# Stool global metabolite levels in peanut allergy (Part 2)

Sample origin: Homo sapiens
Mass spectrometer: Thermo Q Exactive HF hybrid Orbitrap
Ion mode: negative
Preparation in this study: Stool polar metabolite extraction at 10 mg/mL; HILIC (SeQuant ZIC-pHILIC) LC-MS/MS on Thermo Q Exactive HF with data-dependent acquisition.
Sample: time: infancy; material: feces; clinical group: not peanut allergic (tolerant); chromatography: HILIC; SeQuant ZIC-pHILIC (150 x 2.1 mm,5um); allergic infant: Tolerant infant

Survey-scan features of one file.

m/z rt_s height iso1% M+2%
128.035 1695 3.6e4 - -
93.018 1696 3.9e4 - -
95.979 1698 5.9e4 - -
117.019 1699 3.6e4 - -
89.038 1700 8.0e4 - -
94.963 1702 4.1e4 - -
89.009 1703 7.8e4 - -
244.905 1704 4.9e4 - -
121.029 1706 1.5e5 - -
91.039 1706 8.5e4 - -
101.023 1706 3.8e4 - -
120.972 1707 3.7e4 - -
89.008 1708 7.5e4 - -
116.071 1712 7.1e4 - -
139.975 1715 3.7e4 - -
93.000 1716 9.0e4 - -
91.039 1716 7.1e4 - -
89.038 1718 8.0e4 - -
92.033 1718 3.5e4 - -
90.986 1718 3.4e4 - -
89.009 1720 6.7e4 - -
116.071 1720 6.3e4 - -
93.018 1720 4.8e4 - -
89.039 1722 4.9e4 - -
129.055 1722 4.5e4 - -
120.972 1724 3.8e4 - -
88.039 1726 5.0e4 - -
101.023 1726 3.5e4 - -
93.018 1727 4.5e4 - -
91.039 1728 6.8e4 - -
130.087 1730 8.4e4 - -
111.019 1730 3.5e4 - -
120.971 1731 4.0e4 - -
117.019 1731 3.5e4 - -
92.033 1736 3.5e4 - -
91.039 1737 7.3e4 - -
172.957 1737 4.0e4 - -
101.023 1737 3.9e4 - -
89.038 1739 7.9e4 - -
121.029 1740 1.3e5 - -
122.967 1743 1.7e5 - -
129.055 1743 4.4e4 - -
89.008 1747 7.5e4 - -
116.959 1747 3.5e4 - -
120.972 1748 3.9e4 - -
120.971 1753 4.2e4 - -
93.018 1754 4.8e4 - -
89.038 1756 7.6e4 - -
101.024 1756 3.7e4 - -
89.008 1757 8.0e4 - -
129.055 1757 4.4e4 - -
89.039 1760 5.4e4 - -
116.071 1761 7.3e4 - -
89.008 1761 6.0e4 - -
178.951 1764 3.6e4 - -
94.963 1764 3.6e4 - -
95.979 1765 5.6e4 - -
91.005 1765 3.5e4 - -
90.955 1765 3.4e4 - -
117.019 1767 4.1e4 - -
101.023 1771 3.6e4 - -
89.038 1773 8.2e4 - -
172.957 1773 3.7e4 - -
90.986 1773 3.6e4 - -
89.008 1774 7.7e4 - -
89.039 1780 8.2e4 - -
75.008 1781 3.6e4 - -
93.018 1782 3.9e4 - -
89.039 1784 7.7e4 - -
120.972 1785 4.0e4 - -
89.008 1788 5.4e4 - -
89.008 1792 7.9e4 - -
